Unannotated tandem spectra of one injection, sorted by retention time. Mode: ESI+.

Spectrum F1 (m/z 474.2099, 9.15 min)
- main peaks [> 15 %]: 387.1539, 405.1634, 423.1754, 428.1794
- other peaks [≤ 15 %]: 100.9432, 112.9703, 186.9236, 248.9806, 277.0054, 291.0221, 351.1341, 405.2141, 410.1714, 451.1962

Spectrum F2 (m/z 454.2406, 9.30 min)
- main peaks [> 15 %]: 56.9654, 331.1607, 349.1717, 367.1833, 390.1982
- other peaks [≤ 15 %]: 121.9366, 229.0646, 283.1949, 301.2074, 310.0449, 372.1891, 385.1968, 409.1769, 441.2044

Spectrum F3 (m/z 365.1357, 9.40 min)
- main peaks [> 15 %]: 365.1367
- other peaks [≤ 15 %]: 53.7548, 54.6899, 80.5069, 80.5112, 96.1828, 239.5516, 243.6431, 287.2319

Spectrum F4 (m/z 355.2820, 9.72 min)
- main peaks [> 15 %]: 355.2831
- other peaks [≤ 15 %]: 80.9164, 80.9208, 106.1354, 109.9077, 219.7642, 325.0156

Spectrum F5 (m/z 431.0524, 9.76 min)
- main peaks [> 15 %]: 80.9482, 323.0561, 395.0774
- other peaks [≤ 15 %]: 79.9326, 91.0578, 103.0425, 116.9929, 159.8566, 270.8987, 373.3134

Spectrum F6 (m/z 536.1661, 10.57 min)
- main peaks [> 15 %]: 91.0576, 149.0452, 167.0558, 299.0625
- other peaks [≤ 15 %]: 73.0471, 114.0736, 223.0642, 225.0432, 239.0959, 281.0512, 283.0312, 344.9776, 359.0296, 415.0379

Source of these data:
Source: Cyanobacteria
Acquired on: Q Exactive
Run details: method: Q Exactive positive, data-dependent top 14
Study: Cyanobacteria 2286 metabolomics on Q Exactive
